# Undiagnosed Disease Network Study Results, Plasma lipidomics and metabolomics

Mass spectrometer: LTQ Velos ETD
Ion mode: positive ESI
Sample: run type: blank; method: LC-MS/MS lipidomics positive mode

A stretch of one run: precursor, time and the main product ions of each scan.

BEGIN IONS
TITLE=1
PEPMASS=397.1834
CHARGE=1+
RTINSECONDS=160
397.182 100
379.230 38
339.286 12
337.118 33
325.198 13
323.113 20
315.158 24
309.156 34
297.176 14
283.100 16
281.107 13
267.123 66
265.131 15
251.131 14
239.098 13
237.116 20
223.067 12
209.092 44
207.111 20
193.154 11
137.045 14
123.011 16
END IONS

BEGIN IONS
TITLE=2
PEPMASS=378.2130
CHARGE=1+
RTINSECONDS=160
344.765 36
325.808 37
318.174 36
318.146 36
308.173 57
272.962 39
226.958 38
176.071 53
154.994 38
141.091 52
123.081 55
115.075 77
113.124 42
113.060 58
99.044 100
97.065 64
END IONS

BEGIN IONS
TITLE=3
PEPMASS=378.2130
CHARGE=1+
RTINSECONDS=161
361.191 100
360.368 95
359.658 31
334.253 28
327.229 17
320.105 17
318.141 33
297.025 22
296.137 24
290.319 33
248.253 27
157.014 50
141.031 29
137.150 18
123.077 35
115.099 51
113.122 41
111.073 27
101.009 18
99.063 71
97.063 40
95.091 15
END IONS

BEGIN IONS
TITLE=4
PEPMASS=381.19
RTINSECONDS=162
363.176 96
323.237 29
321.112 100
307.155 22
299.033 49
293.147 84
281.097 54
279.225 23
277.223 16
267.109 67
265.112 17
251.101 54
249.088 25
237.095 24
235.083 17
233.107 20
223.089 32
209.063 59
193.085 41
179.133 20
137.026 30
123.070 24
END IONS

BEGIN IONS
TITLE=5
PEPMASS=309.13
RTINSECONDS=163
291.170 100
273.223 13
267.082 7
265.211 8
263.155 21
251.090 47
249.132 64
247.241 12
237.165 8
235.074 14
226.974 34
221.081 21
209.049 24
207.109 15
205.198 7
195.140 21
193.076 22
181.112 14
179.062 36
165.188 7
137.074 13
123.058 25
END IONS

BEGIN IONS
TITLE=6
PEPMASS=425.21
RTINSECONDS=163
425.215 100
365.193 9
351.177 3
337.164 5
323.184 4
311.147 4
295.152 11
293.137 4
267.121 4
261.071 8
253.105 3
239.089 3
237.110 8
223.094 6
209.079 7
195.099 4
193.084 3
181.084 9
179.069 3
165.052 3
137.058 6
123.042 17
END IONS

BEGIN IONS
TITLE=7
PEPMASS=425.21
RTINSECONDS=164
407.276 60
367.304 20
365.164 67
351.198 29
343.088 68
337.123 43
325.281 20
323.138 29
311.159 29
309.169 20
295.156 100
293.214 27
267.157 21
253.192 22
251.084 27
239.128 21
237.082 44
223.094 20
209.081 22
181.067 31
137.052 20
123.037 35
END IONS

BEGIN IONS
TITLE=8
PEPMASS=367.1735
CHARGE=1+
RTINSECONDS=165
367.173 100
309.132 3
307.152 7
293.136 3
285.071 2
279.157 9
279.121 3
265.141 12
253.142 2
253.105 7
237.110 12
223.095 5
209.079 7
207.100 3
203.029 3
193.084 10
181.084 4
179.068 3
165.053 3
137.058 6
123.042 20
121.063 3
END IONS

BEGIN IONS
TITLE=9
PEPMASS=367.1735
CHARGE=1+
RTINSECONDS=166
367.177 100
349.253 38
321.305 8
309.165 12
307.170 46
295.219 7
293.115 19
285.028 14
279.180 26
267.148 13
265.123 23
253.106 15
249.143 8
237.102 52
235.119 7
223.117 9
209.071 10
207.049 11
195.111 8
193.077 13
137.037 15
123.015 22
END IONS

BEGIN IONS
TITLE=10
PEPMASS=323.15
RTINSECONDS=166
323.148 100
305.211 1
305.174 2
305.137 2
280.909 2
265.106 1
263.126 11
262.899 5
261.183 1
235.168 1
235.132 3
235.095 1
223.095 2
221.116 1
209.079 10
193.084 3
179.068 1
175.110 1
165.052 1
164.922 1
137.058 1
123.042 4
END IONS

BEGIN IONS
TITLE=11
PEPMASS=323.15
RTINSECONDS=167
305.185 89
304.250 7
287.211 11
281.037 9
278.993 9
277.176 23
265.097 25
263.082 100
261.215 10
251.115 9
249.136 13
235.114 31
223.074 23
221.095 8
209.062 47
207.121 9
195.070 7
193.063 32
179.177 8
175.192 9
137.020 10
123.005 27
END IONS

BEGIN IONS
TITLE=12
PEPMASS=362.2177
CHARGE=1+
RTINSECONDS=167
345.156 100
344.346 19
327.267 12
317.195 4
311.284 4
305.140 6
303.113 4
302.179 14
300.203 6
287.177 5
281.053 42
280.069 5
275.275 5
232.156 4
187.011 6
181.177 5
157.132 7
141.144 4
115.044 7
113.033 12
109.144 4
101.079 9
END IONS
